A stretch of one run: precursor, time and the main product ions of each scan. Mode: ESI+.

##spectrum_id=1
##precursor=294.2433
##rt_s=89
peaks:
294.246 / 100
276.235 / 38
139.114 / 11
232.214 / 9
136.075 / 9
138.130 / 7
232.206 / 7
79.067 / 7
236.200 / 6
250.216 / 6
157.050 / 6
121.102 / 5
233.989 / 5
252.155 / 4
213.081 / 4
116.968 / 4
195.038 / 3
194.151 / 3
149.019 / 3
141.130 / 3
134.981 / 3
248.242 / 3

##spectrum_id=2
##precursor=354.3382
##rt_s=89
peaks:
354.333 / 100
294.257 / 42
125.149 / 31
319.294 / 20
90.056 / 17
237.126 / 17
213.205 / 16
337.322 / 15
163.143 / 14
252.171 / 13
121.103 / 12
199.137 / 12
109.110 / 11
291.276 / 9
281.958 / 9
276.227 / 9
269.199 / 9
265.253 / 9
253.967 / 9
55.057 / 8
203.180 / 8
337.302 / 8

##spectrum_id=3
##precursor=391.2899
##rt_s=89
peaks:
283.051 / 100
391.290 / 99
225.062 / 64
209.031 / 63
195.035 / 55
207.032 / 48
223.064 / 37
299.081 / 35
149.024 / 31
224.065 / 26
116.969 / 24
196.042 / 22
151.043 / 20
281.052 / 20
149.044 / 18
208.034 / 18
197.041 / 16
227.045 / 16
373.280 / 15
267.010 / 15
331.278 / 15
233.169 / 15

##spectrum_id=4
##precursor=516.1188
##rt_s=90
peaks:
465.050 / 100
481.081 / 73
403.033 / 49
516.124 / 38
387.003 / 30
135.062 / 29
326.968 / 25
388.982 / 22
342.999 / 16
197.077 / 14
455.182 / 13
475.183 / 9
421.059 / 6
449.028 / 6
481.116 / 5
324.991 / 4
405.023 / 2
389.004 / 2

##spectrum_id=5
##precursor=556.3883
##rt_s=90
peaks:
539.415 / 100
184.075 / 80
498.343 / 76
362.319 / 69
521.350 / 62
496.387 / 51
362.293 / 43
521.129 / 41
538.377 / 32
496.241 / 30
362.276 / 30
413.270 / 28
196.132 / 25
498.378 / 20
196.038 / 19
437.274 / 19
173.154 / 18
139.071 / 16
116.970 / 15
362.218 / 13
171.110 / 12

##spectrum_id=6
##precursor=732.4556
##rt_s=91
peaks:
732.449 / 100
714.463 / 16
672.349 / 9
184.075 / 7
521.348 / 4
455.352 / 4
509.375 / 3
714.418 / 3
195.038 / 2
421.261 / 2
679.426 / 2
619.384 / 2
327.170 / 1
454.228 / 1
369.228 / 1
714.367 / 1
686.511 / 1
673.369 / 1
227.128 / 1

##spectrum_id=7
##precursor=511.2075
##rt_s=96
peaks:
511.209 / 100
317.179 / 36
232.981 / 14
148.888 / 5
476.129 / 3
250.989 / 2
233.010 / 1
146.871 / 1
451.129 / 1

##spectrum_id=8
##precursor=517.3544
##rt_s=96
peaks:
517.355 / 100
482.080 / 47
323.199 / 44
466.049 / 43
404.036 / 34
238.999 / 32
476.174 / 29
389.972 / 28
327.964 / 23
326.969 / 18
197.080 / 18
135.063 / 14
457.299 / 11
136.064 / 10
499.322 / 9
425.102 / 8
387.994 / 8
323.314 / 7
135.076 / 4
59.062 / 4
217.006 / 4
195.043 / 4

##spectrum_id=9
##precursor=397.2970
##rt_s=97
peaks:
149.022 / 100
380.212 / 71
271.157 / 57
379.302 / 55
249.076 / 53
150.027 / 47
379.324 / 38
277.028 / 37
267.169 / 19
380.255 / 18
216.942 / 17
337.296 / 17
195.042 / 17
133.086 / 16
268.172 / 15
119.079 / 15
165.091 / 15
185.133 / 13
149.032 / 12
295.176 / 12
71.090 / 12
145.099 / 11

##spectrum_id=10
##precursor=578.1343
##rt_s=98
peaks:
465.050 / 100
578.132 / 42
543.098 / 39
388.982 / 28
387.000 / 25
527.067 / 21
449.025 / 21
197.077 / 20
450.999 / 20
135.062 / 11
483.064 / 6
326.968 / 6
527.026 / 6
405.015 / 4
137.062 / 4
407.003 / 3
527.001 / 3
448.962 / 2

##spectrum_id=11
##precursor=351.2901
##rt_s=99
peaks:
333.278 / 100
351.285 / 92
235.205 / 52
149.024 / 20
121.101 / 15
333.213 / 13
95.086 / 12
291.226 / 12
334.158 / 10
163.145 / 9
81.072 / 8
194.155 / 8
334.288 / 7
263.194 / 6
249.186 / 6

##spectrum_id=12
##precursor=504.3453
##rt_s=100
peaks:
504.345 / 100
363.294 / 15
125.000 / 5
181.023 / 4
240.097 / 3
104.109 / 3
184.075 / 2
86.096 / 2
486.311 / 2
445.285 / 2
166.059 / 1
487.359 / 1

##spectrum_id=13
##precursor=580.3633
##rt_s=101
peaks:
580.360 / 100
184.073 / 47
522.356 / 37
467.055 / 8
545.108 / 5
390.975 / 4
520.310 / 3
364.268 / 2
439.315 / 2
386.281 / 2
197.076 / 2
478.342 / 1
451.011 / 1
529.062 / 1
217.098 / 1
258.107 / 1
125.001 / 1
578.550 / 1

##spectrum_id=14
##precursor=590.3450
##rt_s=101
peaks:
590.347 / 100
477.054 / 50
364.259 / 20
227.094 / 15
400.986 / 11
572.336 / 9
481.082 / 8
135.063 / 8
384.958 / 8
417.017 / 7
388.982 / 6
465.061 / 6
326.966 / 6
555.099 / 5
539.083 / 5
332.092 / 4
403.040 / 4
449.329 / 3
125.063 / 3
266.296 / 3
387.008 / 2
350.098 / 2

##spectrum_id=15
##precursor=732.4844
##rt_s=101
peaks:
732.489 / 100
184.073 / 38
714.482 / 30
496.344 / 20
313.272 / 12
521.350 / 10
421.281 / 9
455.331 / 9
642.381 / 8
617.391 / 7
387.235 / 7
547.398 / 7
496.359 / 7
674.406 / 6
661.395 / 6
583.289 / 5
518.334 / 5
491.339 / 5
478.332 / 5
234.091 / 5
184.099 / 3
383.243 / 3

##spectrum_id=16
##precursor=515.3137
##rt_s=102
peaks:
515.316 / 100
478.332 / 22
184.073 / 17
104.109 / 14
313.274 / 7
485.779 / 6
431.185 / 6
162.945 / 4
478.258 / 4
419.262 / 3
125.000 / 3
240.099 / 2
95.085 / 2
192.957 / 2
475.214 / 2
86.101 / 2
497.306 / 2
296.058 / 2
419.169 / 1
419.203 / 1
222.019 / 1
476.784 / 1

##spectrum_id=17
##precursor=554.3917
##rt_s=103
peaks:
496.341 / 100
184.073 / 15
554.394 / 11
478.333 / 6
104.108 / 4

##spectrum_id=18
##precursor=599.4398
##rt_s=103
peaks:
599.441 / 100
104.109 / 18
184.075 / 6
405.329 / 3
339.292 / 2
185.077 / 2
597.487 / 1
163.092 / 1
217.019 / 1
60.085 / 1
540.363 / 1
345.257 / 1
597.505 / 1

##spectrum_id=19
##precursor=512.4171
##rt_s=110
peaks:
512.417 / 100
184.072 / 71
495.395 / 45
185.077 / 31
186.077 / 24
124.999 / 10
344.201 / 10
133.088 / 9
327.286 / 8
257.248 / 7
494.345 / 6
494.366 / 6
89.059 / 6
327.200 / 5
510.733 / 5
298.183 / 5
301.275 / 5
477.327 / 5
386.300 / 4
452.177 / 4
86.101 / 4
340.284 / 3

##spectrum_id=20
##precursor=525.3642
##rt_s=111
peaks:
525.368 / 100
507.364 / 11
184.074 / 7
186.077 / 6
185.079 / 4
59.064 / 3
331.234 / 3
490.125 / 2
233.140 / 2
187.083 / 2
507.221 / 2
340.299 / 2
490.146 / 2
104.108 / 1
342.006 / 1
331.276 / 1
105.111 / 1
106.115 / 1
343.189 / 1
86.099 / 1
464.222 / 1
127.007 / 1

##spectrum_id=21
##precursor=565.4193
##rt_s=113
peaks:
565.421 / 100
371.055 / 42
427.342 / 15
59.064 / 14
195.035 / 14
329.003 / 12
184.073 / 11
547.332 / 7
547.370 / 7
475.300 / 6
530.228 / 6
371.249 / 4
521.386 / 4
505.172 / 4
505.345 / 4
116.965 / 4
393.151 / 4
343.195 / 4
311.001 / 4
329.019 / 4
424.316 / 4
547.260 / 3

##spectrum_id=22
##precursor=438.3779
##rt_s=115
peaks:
421.359 / 100
438.375 / 59
319.197 / 31
239.149 / 19
320.197 / 18
284.300 / 16
266.283 / 13
133.087 / 12
420.311 / 11
319.213 / 10
378.240 / 10
337.214 / 9
89.061 / 8
420.281 / 8
378.219 / 7
326.975 / 7
420.262 / 6
403.036 / 6
177.111 / 6
385.307 / 5
195.122 / 5
85.102 / 5

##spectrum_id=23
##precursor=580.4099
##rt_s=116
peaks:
522.358 / 100
184.072 / 17
580.404 / 12
504.346 / 5
104.108 / 3
440.250 / 3
537.266 / 3
417.302 / 2

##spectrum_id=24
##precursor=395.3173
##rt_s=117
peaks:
395.315 / 100
378.330 / 59
201.043 / 53
335.176 / 19
377.307 / 18
311.223 / 11
195.121 / 10
319.191 / 10
335.292 / 10
85.104 / 9
167.077 / 8
293.212 / 7
57.074 / 7
140.989 / 7
163.071 / 6
317.178 / 6
297.210 / 6
359.292 / 6
353.282 / 6
191.106 / 6
283.191 / 6
151.075 / 5

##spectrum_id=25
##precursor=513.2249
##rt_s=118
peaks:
513.225 / 100
232.983 / 24
319.196 / 16
148.888 / 3
250.992 / 3
146.874 / 1
337.208 / 1
317.180 / 1

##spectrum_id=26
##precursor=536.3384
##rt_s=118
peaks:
536.338 / 100
473.265 / 47
327.287 / 12
415.198 / 11
476.270 / 11
477.280 / 9
341.306 / 9
281.049 / 7
476.251 / 7
104.106 / 6
184.076 / 5
457.203 / 5
427.127 / 4
270.072 / 4
534.683 / 4
518.274 / 4
518.319 / 4
415.030 / 4
281.076 / 3
341.016 / 3
519.133 / 3
501.209 / 3

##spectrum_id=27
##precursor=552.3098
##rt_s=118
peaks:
552.310 / 100
509.266 / 27
411.308 / 11
491.253 / 9
451.268 / 7
411.286 / 5
502.759 / 4
438.301 / 4
535.135 / 3
534.274 / 3
534.314 / 3
517.152 / 3
509.291 / 3
493.254 / 3
457.099 / 3
367.319 / 2
91.069 / 2
120.969 / 1
441.249 / 1
429.295 / 1
195.005 / 1
493.276 / 1

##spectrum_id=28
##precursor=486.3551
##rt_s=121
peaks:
486.356 / 100
427.279 / 35
443.276 / 19
426.300 / 5
195.042 / 3
383.248 / 3
311.255 / 3
131.006 / 2

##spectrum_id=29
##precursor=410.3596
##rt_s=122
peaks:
151.075 / 100
165.090 / 95
177.091 / 83
71.088 / 78
392.326 / 77
166.095 / 76
374.317 / 67
178.094 / 58
294.216 / 50
57.074 / 49
163.076 / 48
266.183 / 48
192.111 / 47
152.078 / 47
308.228 / 45
149.022 / 44
336.261 / 44
322.248 / 37
180.109 / 37
191.107 / 37
85.104 / 37
280.199 / 37

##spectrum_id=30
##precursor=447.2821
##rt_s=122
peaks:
447.289 / 100
195.037 / 15
403.298 / 14
429.093 / 5
403.283 / 4
357.289 / 4
253.097 / 4
116.973 / 2
116.964 / 2
253.085 / 1
59.067 / 1
421.293 / 1
419.147 / 1
385.274 / 1

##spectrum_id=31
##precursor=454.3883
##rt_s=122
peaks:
409.335 / 100
454.388 / 80
282.281 / 42
436.276 / 28
394.235 / 25
293.213 / 15
313.275 / 14
393.246 / 14
436.348 / 11
433.744 / 11
419.159 / 11
217.025 / 11
155.012 / 9
62.987 / 9
71.090 / 5
149.029 / 4
433.764 / 4
334.200 / 3
195.113 / 3

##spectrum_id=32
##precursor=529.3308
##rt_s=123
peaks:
529.333 / 100
492.346 / 19
104.108 / 10
499.790 / 7
445.207 / 6
489.228 / 5
433.210 / 5
485.002 / 4
447.278 / 3
433.267 / 3
290.938 / 3
527.640 / 3
327.289 / 3
492.277 / 2
316.956 / 2
445.225 / 2
240.105 / 2
493.097 / 2
327.296 / 2
403.294 / 2
162.946 / 2
490.811 / 1

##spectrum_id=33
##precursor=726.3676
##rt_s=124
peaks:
532.340 / 100
726.375 / 43
473.262 / 15
557.337 / 4
532.377 / 4
245.141 / 4
265.130 / 2

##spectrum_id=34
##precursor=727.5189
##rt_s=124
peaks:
727.512 / 100
533.340 / 48
447.278 / 27
709.417 / 13
474.270 / 9
709.449 / 9
532.330 / 8
473.272 / 7
465.319 / 5
532.356 / 5
184.075 / 4
709.486 / 4
465.295 / 3
403.295 / 3

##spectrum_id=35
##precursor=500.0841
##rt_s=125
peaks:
388.983 / 100
465.051 / 32
405.016 / 22
326.966 / 20
197.080 / 8
387.002 / 7
406.990 / 5
197.094 / 4
135.063 / 4
407.022 / 4
326.996 / 2

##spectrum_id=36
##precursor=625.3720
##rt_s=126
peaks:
431.316 / 100
217.018 / 40
184.074 / 8
440.346 / 8
237.082 / 2
484.377 / 2
195.032 / 2

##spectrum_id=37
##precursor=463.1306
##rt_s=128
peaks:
281.052 / 100
223.064 / 66
297.083 / 40
207.032 / 37
355.072 / 29
371.103 / 28
266.999 / 14
149.045 / 10
463.132 / 9
265.020 / 8
445.121 / 7
299.063 / 6
341.019 / 6
225.043 / 4
429.093 / 4
167.055 / 3
73.049 / 3
248.989 / 3

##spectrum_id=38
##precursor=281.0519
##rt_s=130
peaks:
281.051 / 100
265.020 / 30
248.989 / 26
207.032 / 4
205.016 / 4
267.003 / 4
191.003 / 3
73.050 / 2
179.003 / 2
192.981 / 2
209.019 / 1
203.002 / 1
264.185 / 1
220.959 / 1
164.152 / 1
248.198 / 1
222.975 / 1

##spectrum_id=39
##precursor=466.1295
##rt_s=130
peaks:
284.050 / 100
283.051 / 88
225.060 / 71
282.054 / 67
224.064 / 65
374.102 / 60
358.070 / 58
223.063 / 51
300.080 / 41
226.062 / 41
281.058 / 40
299.077 / 37
357.070 / 36
208.033 / 36
209.030 / 33
210.030 / 32
268.999 / 27
448.115 / 24
372.104 / 22
207.032 / 22
150.043 / 21
298.086 / 21

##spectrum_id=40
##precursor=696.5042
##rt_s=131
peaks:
660.424 / 100
184.074 / 64
635.235 / 32
643.460 / 31
293.211 / 21
661.478 / 16
561.380 / 14
660.463 / 12
678.435 / 12
661.428 / 11
502.365 / 10
227.127 / 10
351.260 / 8
643.434 / 8
521.361 / 7
277.214 / 7
678.394 / 7
678.114 / 6
678.493 / 6
545.387 / 5
367.253 / 5
502.330 / 5

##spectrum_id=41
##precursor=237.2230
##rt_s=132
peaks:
116.969 / 100
195.036 / 68
237.221 / 10
134.978 / 8
114.953 / 7
88.938 / 5
219.211 / 4
152.988 / 4
92.937 / 3
98.974 / 2
167.072 / 2

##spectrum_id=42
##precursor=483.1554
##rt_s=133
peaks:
466.133 / 100
284.051 / 96
374.105 / 85
283.047 / 77
224.063 / 72
223.064 / 60
282.051 / 58
300.079 / 58
226.062 / 52
298.086 / 52
358.072 / 45
281.053 / 32
208.032 / 31
372.103 / 30
448.119 / 30
299.082 / 29
225.061 / 29
209.032 / 28
373.099 / 24
483.154 / 23
357.069 / 23
149.047 / 22

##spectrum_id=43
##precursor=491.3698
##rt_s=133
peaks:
491.370 / 100
473.337 / 11
431.306 / 6
195.039 / 5
345.201 / 4
297.251 / 2
165.053 / 2
145.100 / 2
141.052 / 2

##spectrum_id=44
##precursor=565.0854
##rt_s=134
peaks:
371.056 / 100
195.036 / 26
329.009 / 16
565.089 / 8
310.999 / 6
268.955 / 4

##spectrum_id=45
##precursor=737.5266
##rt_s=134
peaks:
737.529 / 100
719.446 / 13
184.072 / 13
719.396 / 11
59.063 / 10
719.498 / 9
720.472 / 8
477.365 / 8
679.452 / 8
702.476 / 6
677.369 / 5
649.369 / 5
647.385 / 3
615.380 / 3
579.536 / 3
137.066 / 3
548.382 / 3
227.132 / 3
563.359 / 1
543.216 / 1

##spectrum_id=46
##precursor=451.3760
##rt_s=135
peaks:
392.291 / 100
59.063 / 81
409.330 / 72
321.266 / 54
331.231 / 37
177.090 / 32
391.287 / 32
295.198 / 31
165.091 / 31
307.229 / 28
151.075 / 25
219.138 / 18
279.196 / 13
99.124 / 8
373.315 / 8
322.231 / 7
184.074 / 5

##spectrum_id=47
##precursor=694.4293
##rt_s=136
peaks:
511.342 / 100
635.334 / 85
634.429 / 84
579.538 / 38
653.402 / 34
184.073 / 30
659.454 / 22
676.432 / 13
652.444 / 12
293.212 / 10
367.245 / 10
673.943 / 9
368.112 / 8
633.437 / 7
146.982 / 7
545.827 / 6
633.334 / 6
611.425 / 6
657.433 / 5
593.419 / 5
509.391 / 5
500.355 / 5

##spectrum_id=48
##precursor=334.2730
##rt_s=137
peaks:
232.982 / 100
293.006 / 55
334.276 / 45
148.889 / 31
140.068 / 25
146.874 / 24
250.996 / 16
316.263 / 14
299.260 / 8
178.159 / 6
139.108 / 6
81.081 / 5
316.275 / 4
105.074 / 3
190.939 / 3
317.264 / 2
292.066 / 2

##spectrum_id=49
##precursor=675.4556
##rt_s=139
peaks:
634.434 / 100
481.403 / 32
657.399 / 19
652.441 / 15
184.074 / 12
463.391 / 11
615.197 / 11
492.349 / 10
587.358 / 9
616.337 / 7
195.037 / 6
615.311 / 6
615.353 / 6
593.424 / 6
632.356 / 5
617.166 / 5
657.444 / 4
639.164 / 4
617.206 / 4
616.370 / 4
615.257 / 4
291.204 / 3

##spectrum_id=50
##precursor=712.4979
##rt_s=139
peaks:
712.497 / 100
652.404 / 60
677.466 / 35
634.433 / 17
694.461 / 16
652.317 / 15
507.367 / 14
527.380 / 11
659.454 / 11
652.457 / 11
651.408 / 11
694.412 / 10
522.964 / 9
587.021 / 9
571.361 / 9
625.470 / 8
617.057 / 8
608.409 / 8
184.075 / 8
543.374 / 7
668.381 / 7
654.396 / 7

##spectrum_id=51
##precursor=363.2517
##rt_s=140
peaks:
363.255 / 100
281.220 / 32
322.276 / 25
345.252 / 25
223.130 / 23
195.043 / 13
345.235 / 13
116.973 / 10
346.246 / 10
303.234 / 9
275.165 / 8
345.209 / 8
175.106 / 6
59.066 / 5
125.002 / 5
275.155 / 4
345.324 / 2
217.021 / 2
134.978 / 1

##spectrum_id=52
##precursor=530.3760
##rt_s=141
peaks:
530.380 / 100
489.225 / 68
471.308 / 41
232.983 / 19
427.279 / 6
104.107 / 5
341.310 / 3
161.020 / 3
250.996 / 3
495.365 / 2
507.236 / 2
295.189 / 2
528.737 / 2
148.888 / 2
131.009 / 2

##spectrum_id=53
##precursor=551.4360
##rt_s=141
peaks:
295.197 / 100
551.430 / 71
491.231 / 33
487.291 / 16
313.205 / 10
431.128 / 8
491.287 / 7
184.070 / 5
549.724 / 5
341.308 / 5
293.005 / 5
59.064 / 4
493.219 / 4
493.244 / 4
491.261 / 4
487.274 / 4
184.081 / 3
146.984 / 3
104.108 / 3
185.075 / 3

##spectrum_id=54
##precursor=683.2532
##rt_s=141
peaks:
427.012 / 100
683.254 / 77
324.907 / 14
445.024 / 11
554.840 / 9
232.981 / 7
649.403 / 5
146.874 / 3

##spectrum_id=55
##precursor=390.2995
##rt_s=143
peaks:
195.036 / 100
196.040 / 95
116.969 / 56
234.186 / 45
372.058 / 45
117.970 / 30
390.301 / 29
372.294 / 24
355.282 / 9
134.979 / 8
139.113 / 8
152.988 / 6
330.013 / 5
264.241 / 4
196.136 / 4
135.976 / 2
118.985 / 2

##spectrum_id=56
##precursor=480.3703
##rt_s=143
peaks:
480.367 / 100
281.051 / 47
223.063 / 39
297.081 / 29
463.132 / 27
355.073 / 27
207.033 / 26
371.106 / 23
418.374 / 21
267.001 / 20
339.290 / 18
265.026 / 12
445.118 / 12
167.056 / 8
462.356 / 8
225.047 / 7
139.041 / 7
299.059 / 6
152.074 / 6
184.072 / 5
182.081 / 4
307.299 / 4

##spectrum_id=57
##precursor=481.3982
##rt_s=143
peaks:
481.403 / 100
463.392 / 49
281.049 / 25
464.139 / 21
446.364 / 21
223.065 / 14
224.067 / 13
419.369 / 12
152.071 / 11
282.053 / 10
298.080 / 10
324.329 / 10
207.033 / 10
340.298 / 9
445.358 / 8
297.084 / 7
372.111 / 6
427.381 / 6
355.073 / 5
266.018 / 5
464.765 / 5
446.123 / 5

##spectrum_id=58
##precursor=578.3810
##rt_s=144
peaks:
578.383 / 100
184.073 / 50
437.330 / 19
341.304 / 13
411.307 / 11
338.152 / 8
312.074 / 8
180.042 / 6
158.082 / 3
560.335 / 3
518.245 / 3
86.099 / 2
140.073 / 2
195.035 / 2
428.754 / 1
397.696 / 1

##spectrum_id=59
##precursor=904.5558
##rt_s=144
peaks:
904.561 / 100
886.553 / 8
184.072 / 8
886.577 / 5
869.583 / 5
744.452 / 4
786.442 / 3
715.451 / 3
887.575 / 3
868.544 / 3
293.208 / 3
559.347 / 2
683.461 / 2
870.551 / 2
851.573 / 2
846.569 / 2
844.532 / 2
901.718 / 1
852.609 / 1
659.461 / 1
97.071 / 1
842.570 / 1

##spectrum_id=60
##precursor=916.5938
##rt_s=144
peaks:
916.595 / 100
898.580 / 10
813.439 / 5
813.415 / 5
913.645 / 4
898.468 / 4
898.543 / 3
863.571 / 3
537.339 / 2
913.658 / 2
880.548 / 2
546.354 / 2
383.241 / 2
524.368 / 1
863.519 / 1
562.319 / 1

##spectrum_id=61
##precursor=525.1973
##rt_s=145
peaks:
184.074 / 100
507.366 / 38
104.109 / 22
185.077 / 21
506.363 / 16
125.001 / 8
86.099 / 5
105.112 / 5
342.309 / 4
166.062 / 3
341.306 / 3
258.111 / 3
448.292 / 2

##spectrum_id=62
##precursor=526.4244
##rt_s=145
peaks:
184.074 / 100
508.368 / 61
185.077 / 45
186.078 / 32
104.109 / 28
105.112 / 10
125.001 / 7
524.717 / 7
343.313 / 6
86.099 / 5
341.305 / 3
506.361 / 3
449.295 / 3
106.114 / 3

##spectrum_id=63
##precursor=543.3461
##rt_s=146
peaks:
543.346 / 100
506.363 / 12
104.109 / 10
513.810 / 5
459.221 / 4
341.306 / 3
506.293 / 3
162.949 / 2
184.075 / 1
541.635 / 1
316.950 / 1
447.287 / 1
503.244 / 1
447.219 / 1
240.099 / 1
86.098 / 1
504.809 / 1
323.227 / 1
260.926 / 1
477.225 / 1
192.958 / 1
163.016 / 1

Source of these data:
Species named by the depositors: Homo sapiens/Rattus norvegicus
Sample: method: QTOF positive mode
Dataset: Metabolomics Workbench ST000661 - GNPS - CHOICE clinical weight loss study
